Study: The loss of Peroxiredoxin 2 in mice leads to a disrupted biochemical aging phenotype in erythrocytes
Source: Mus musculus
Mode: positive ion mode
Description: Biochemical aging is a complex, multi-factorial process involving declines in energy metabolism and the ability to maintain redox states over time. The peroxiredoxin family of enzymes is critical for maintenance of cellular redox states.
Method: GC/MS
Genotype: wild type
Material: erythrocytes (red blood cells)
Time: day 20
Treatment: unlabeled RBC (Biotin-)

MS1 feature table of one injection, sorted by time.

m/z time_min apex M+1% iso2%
122.7 3.18 9.5e4 - -
107.0 3.18 7.9e4 - -
134.9 3.18 7.7e4 - -
125.1 3.18 7.6e4 - -
65.1 3.19 2.9e5 - -
117.0 3.19 2.8e5 - -
151.1 3.19 2.8e5 - -
79.1 3.19 2.7e5 - -
115.0 3.19 2.6e5 - -
206.5 3.19 2.2e5 - -
144.9 3.19 2.1e5 - -
132.1 3.19 1.8e5 - -
51.0 3.19 1.8e5 - -
150.2 3.19 1.6e5 - -
94.8 3.19 1.6e5 - -
130.4 3.19 1.4e5 - -
118.0 3.19 9.0e4 - -
186.0 3.19 8.6e4 - -
50.3 3.19 8.6e4 - -
129.4 3.19 8.2e4 - -
80.1 3.19 7.5e4 - -
180.1 3.19 7.5e4 - -
94.1 3.19 7.4e4 - -
68.5 3.19 1.3e5 - -
113.0 3.19 9.4e4 - -
143.2 3.19 7.3e4 - -
114.3 3.19 6.3e4 - -
88.0 3.19 6.3e4 - -
80.8 3.20 8.2e4 - -
61.1 3.21 6.4e4 - -
283.2 3.22 8.4e4 - -
242.4 3.23 9.6e4 - -
99.6 3.25 1.1e5 - -
79.0 3.25 7.2e4 - -
187.3 3.27 1.7e5 - -
280.7 3.27 9.1e4 - -
175.1 3.27 7.6e4 - -
133.1 3.28 2.2e5 13 14
68.5 3.28 9.5e4 - -
135.2 3.28 6.6e4 - -
113.3 3.28 6.4e4 - -
119.2 3.29 1.2e5 - -
117.1 3.29 2.0e5 - -
158.2 3.29 1.1e5 - -
206.1 3.29 9.1e4 - -
128.1 3.29 8.4e4 - -
142.6 3.29 6.5e4 - -
116.1 3.29 1.3e5 - -
97.5 3.29 8.2e4 - -
144.9 3.30 1.1e5 - -
68.2 3.30 8.5e4 - -
115.1 3.30 8.4e4 - -
114.2 3.30 8.0e4 - -
159.1 3.30 7.5e4 - -
145.7 3.30 1.2e5 - -
54.1 3.30 8.7e4 - -
204.2 3.31 2.3e5 - -
195.9 3.31 1.1e5 - -
88.1 3.31 9.7e4 - -
205.2 3.31 9.3e4 - -
92.9 3.32 8.0e4 - -
190.5 3.34 9.1e4 - -
265.0 3.34 7.6e4 - -
99.1 3.35 1.7e5 - -
103.9 3.35 1.4e5 - -
142.2 3.35 6.7e4 - -
61.1 3.35 6.4e4 - -
78.1 3.37 1.1e5 - -
113.0 3.37 1.0e5 - -
202.3 3.37 8.4e4 - -
204.2 3.37 3.0e5 - -
52.1 3.37 3.0e5 - -
115.1 3.37 2.2e5 - -
133.1 3.37 2.2e5 - -
130.2 3.37 1.7e5 - -
113.2 3.37 1.6e5 - -
205.2 3.37 1.5e5 - -
65.2 3.37 1.2e5 - -
186.6 3.37 1.2e5 - -
132.2 3.37 1.1e5 - -
51.1 3.37 9.3e4 - -
242.2 3.37 6.8e4 - -
134.2 3.38 6.9e4 - -
133.6 3.38 8.3e4 - -
84.5 3.39 1.3e5 - -
187.2 3.39 7.8e4 - -
85.1 3.40 2.6e5 - -
176.2 3.40 7.7e4 - -
189.7 3.40 6.8e4 - -
114.1 3.41 1.5e5 - -
54.1 3.41 3.0e5 - -
104.1 3.41 2.3e5 - -
99.1 3.41 2.0e5 - -
155.8 3.41 1.5e5 - -
53.1 3.41 1.2e5 - -
66.1 3.41 1.1e5 - -
209.1 3.41 1.1e5 24 7
205.9 3.41 9.9e4 - -
126.3 3.41 9.6e4 - -
221.2 3.41 6.4e4 - -
